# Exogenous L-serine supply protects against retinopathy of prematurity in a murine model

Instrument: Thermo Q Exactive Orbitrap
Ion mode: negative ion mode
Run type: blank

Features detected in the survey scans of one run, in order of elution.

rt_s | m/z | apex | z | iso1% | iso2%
190 | 256.119 | 1.2e4 | - | - | -
190 | 91.045 | 1.1e4 | - | - | -
191 | 128.966 | 2.8e4 | - | - | -
191 | 258.110 | 1.6e4 | - | - | -
191 | 311.294 | 1.6e4 | - | - | -
191 | 254.103 | 1.5e4 | - | - | -
191 | 186.085 | 1.4e4 | - | - | -
191 | 85.039 | 1.3e4 | - | - | -
191 | 69.892 | 1.0e4 | - | - | -
192 | 320.866 | 2.3e4 | - | - | -
192 | 256.094 | 2.0e4 | - | - | -
192 | 83.037 | 1.9e4 | - | - | -
192 | 155.106 | 1.8e4 | - | - | -
192 | 322.861 | 1.7e4 | - | - | -
192 | 115.938 | 1.7e4 | - | - | -
192 | 462.309 | 1.7e4 | - | - | -
192 | 247.094 | 1.6e4 | - | - | -
192 | 353.956 | 1.5e4 | - | - | -
192 | 115.578 | 1.5e4 | - | - | -
192 | 281.114 | 1.2e4 | - | - | -
195 | 194.972 | 3.1e4 | - | - | -
195 | 241.995 | 2.6e4 | - | - | -
195 | 233.983 | 2.0e4 | - | - | -
195 | 84.710 | 1.9e4 | - | - | -
195 | 206.103 | 1.5e4 | - | - | -
195 | 165.018 | 1.5e4 | - | - | -
195 | 221.103 | 1.4e4 | - | - | -
195 | 191.106 | 1.4e4 | - | - | -
195 | 209.082 | 1.2e4 | - | - | -
195 | 226.533 | 1.1e4 | - | - | -
196 | 299.148 | 1.4e4 | - | - | -
196 | 135.944 | 1.4e4 | - | - | -
196 | 684.226 | 9.7e3 | - | - | -
197 | 230.067 | 2.0e4 | - | - | -
197 | 156.030 | 1.7e4 | - | - | -
197 | 203.067 | 1.5e4 | - | - | -
197 | 93.019 | 1.4e4 | - | - | -
197 | 125.053 | 1.4e4 | - | - | -
197 | 284.125 | 1.3e4 | - | - | -
197 | 827.922 | 1.3e4 | - | - | -
197 | 158.058 | 1.3e4 | - | - | -
197 | 173.056 | 1.3e4 | - | - | -
197 | 162.041 | 1.2e4 | - | - | -
197 | 132.030 | 1.2e4 | - | - | -
197 | 280.130 | 1.1e4 | - | - | -
199 | 156.939 | 3.1e4 | - | - | -
199 | 226.108 | 2.6e4 | - | - | -
199 | 199.132 | 2.1e4 | - | - | -
199 | 121.027 | 2.0e4 | - | - | -
199 | 233.918 | 1.6e4 | - | - | -
199 | 245.114 | 1.6e4 | - | - | -
199 | 254.115 | 1.5e4 | - | - | -
199 | 191.075 | 1.4e4 | - | - | -
199 | 147.074 | 1.4e4 | - | - | -
199 | 204.051 | 1.3e4 | - | - | -
199 | 132.028 | 1.2e4 | - | - | -
199 | 227.092 | 1.2e4 | - | - | -
199 | 211.080 | 1.2e4 | - | - | -
199 | 260.114 | 1.1e4 | - | - | -
200 | 244.119 | 2.3e4 | - | - | -
200 | 120.031 | 1.7e4 | - | - | -
200 | 149.034 | 1.6e4 | - | - | -
200 | 219.098 | 1.4e4 | - | - | -
200 | 204.933 | 1.4e4 | - | - | -
200 | 109.003 | 1.3e4 | - | - | -
200 | 226.091 | 1.2e4 | - | - | -
200 | 294.110 | 1.1e4 | - | - | -
200 | 146.047 | 1.1e4 | - | - | -
200 | 91.013 | 1.0e4 | - | - | -
200 | 279.668 | 9.6e3 | - | - | -
200 | 231.087 | 9.2e3 | - | - | -
201 | 144.019 | 2.3e4 | - | - | -
201 | 123.038 | 2.2e4 | - | - | -
201 | 74.023 | 1.8e4 | - | - | -
201 | 202.080 | 1.3e4 | - | - | -
201 | 239.067 | 1.2e4 | - | - | -
201 | 150.049 | 1.2e4 | - | - | -
203 | 155.070 | 1.9e4 | - | - | -
203 | 167.019 | 1.8e4 | - | - | -
203 | 108.046 | 1.1e4 | - | - | -
204 | 400.093 | 2.3e4 | - | - | -
204 | 127.896 | 1.8e4 | - | - | -
204 | 103.039 | 1.4e4 | - | - | -
205 | 198.863 | 1.8e4 | - | - | -
205 | 199.006 | 1.3e4 | - | - | -
205 | 221.799 | 8.7e3 | - | - | -
207 | 192.076 | 2.2e4 | - | - | -
207 | 90.970 | 1.7e4 | - | - | -
207 | 207.829 | 1.2e4 | - | - | -
207 | 228.099 | 1.1e4 | - | - | -
208 | 153.029 | 1.6e4 | - | - | -
208 | 93.019 | 1.3e4 | - | - | -
208 | 165.065 | 1.1e4 | - | - | -
209 | 212.833 | 2.8e4 | - | - | -
209 | 233.923 | 1.8e4 | - | - | -
209 | 574.923 | 1.0e4 | - | - | -
209 | 185.065 | 7.4e3 | - | - | -
211 | 155.945 | 3.3e4 | - | - | -
211 | 214.831 | 2.7e4 | - | - | -
211 | 165.054 | 2.2e4 | - | - | -
211 | 129.054 | 2.1e4 | - | - | -
211 | 139.006 | 2.0e4 | - | - | -
211 | 137.023 | 1.8e4 | - | - | -
211 | 183.030 | 1.4e4 | - | - | -
211 | 293.890 | 1.1e4 | - | - | -
211 | 265.119 | 8.6e3 | - | - | -
212 | 178.982 | 2.0e4 | - | - | -
212 | 629.253 | 1.0e4 | - | - | -
213 | 156.943 | 2.8e4 | - | - | -
213 | 203.833 | 2.6e4 | - | - | -
213 | 205.831 | 2.2e4 | - | - | -
213 | 134.972 | 2.1e4 | - | - | -
213 | 121.028 | 1.8e4 | - | - | -
213 | 256.960 | 1.7e4 | - | - | -
213 | 151.039 | 1.1e4 | - | - | -
213 | 187.107 | 9.9e3 | - | - | -
215 | 78.385 | 1.7e4 | - | - | -
215 | 84.710 | 1.6e4 | - | - | -
216 | 169.969 | 1.8e4 | - | - | -
216 | 197.992 | 1.2e4 | - | - | -
216 | 245.078 | 7.8e3 | - | - | -
216 | 132.029 | 7.8e3 | - | - | -
217 | 121.989 | 1.8e4 | - | - | -
217 | 288.037 | 1.8e4 | - | - | -
217 | 176.928 | 1.6e4 | - | - | -
217 | 227.092 | 1.1e4 | - | - | -
217 | 157.315 | 9.3e3 | - | - | -
217 | 165.065 | 6.9e3 | - | - | -
219 | 134.863 | 1.7e4 | - | - | -
219 | 221.029 | 1.7e4 | - | - | -
219 | 258.920 | 1.6e4 | - | - | -
219 | 221.933 | 1.4e4 | - | - | -
219 | 69.917 | 1.2e4 | - | - | -
219 | 209.057 | 1.1e4 | - | - | -
219 | 135.988 | 1.1e4 | - | - | -
219 | 143.047 | 1.0e4 | - | - | -
219 | 273.109 | 9.8e3 | - | - | -
220 | 235.952 | 1.9e4 | - | - | -
220 | 254.910 | 1.6e4 | - | - | -
220 | 296.125 | 1.2e4 | - | - | -
220 | 238.108 | 9.8e3 | - | - | -
220 | 87.747 | 8.2e3 | - | - | -
220 | 471.117 | 7.4e3 | - | - | -
221 | 162.901 | 3.4e4 | - | - | -
221 | 164.898 | 2.1e4 | - | - | -
221 | 201.096 | 1.5e4 | - | - | -
221 | 323.167 | 1.4e4 | - | - | -
221 | 82.953 | 1.4e4 | - | - | -
221 | 174.961 | 1.3e4 | - | - | -
221 | 462.307 | 1.3e4 | - | - | -
221 | 254.104 | 1.2e4 | - | - | -
221 | 150.996 | 1.2e4 | - | - | -
221 | 146.047 | 1.0e4 | - | - | -
221 | 187.216 | 9.7e3 | - | - | -
221 | 136.862 | 9.5e3 | - | - | -
221 | 162.049 | 9.4e3 | - | - | -
221 | 91.012 | 8.7e3 | - | - | -
221 | 337.905 | 7.7e3 | - | - | -
221 | 277.000 | 7.7e3 | - | - | -
221 | 81.144 | 7.2e3 | - | - | -
222 | 171.011 | 1.8e4 | - | - | -
222 | 197.968 | 1.0e4 | - | - | -
222 | 279.110 | 8.8e3 | - | - | -
225 | 107.015 | 3.0e4 | - | - | -
225 | 162.041 | 1.1e4 | - | - | -
226 | 107.055 | 3.3e4 | - | - | -
228 | 148.999 | 3.2e4 | - | - | -
228 | 396.863 | 1.2e4 | - | - | -
229 | 94.996 | 2.3e4 | - | - | -
229 | 69.917 | 1.1e4 | - | - | -
229 | 341.205 | 1.0e4 | - | - | -
229 | 150.049 | 7.0e3 | - | - | -
230 | 235.072 | 9.7e3 | - | - | -
232 | 131.070 | 2.7e4 | - | - | -
232 | 94.962 | 2.5e4 | - | - | -
232 | 198.864 | 8.2e3 | - | - | -
232 | 234.920 | 7.8e3 | - | - | -
233 | 88.489 | 1.3e4 | - | - | -
233 | 153.029 | 9.4e3 | - | - | -
233 | 221.029 | 9.3e3 | - | - | -
233 | 471.117 | 9.0e3 | - | - | -
233 | 197.992 | 8.3e3 | - | - | -
233 | 118.992 | 7.7e3 | - | - | -
234 | 97.003 | 9.5e3 | - | - | -
236 | 195.904 | 1.3e4 | - | - | -
236 | 178.097 | 9.6e3 | - | - | -
236 | 256.119 | 8.5e3 | - | - | -
236 | 119.039 | 8.3e3 | - | - | -
236 | 226.531 | 6.8e3 | - | - | -
237 | 245.078 | 8.5e3 | - | - | -
238 | 370.867 | 8.7e3 | - | - | -
240 | 513.163 | 2.7e4 | - | - | -
240 | 311.294 | 1.4e4 | - | - | -
240 | 279.110 | 1.4e4 | - | - | -
240 | 219.098 | 1.3e4 | - | - | -
240 | 108.046 | 1.1e4 | - | - | -
240 | 294.110 | 1.0e4 | - | - | -
240 | 263.104 | 1.0e4 | - | - | -
240 | 276.099 | 1.0e4 | - | - | -
241 | 93.027 | 1.9e4 | - | - | -
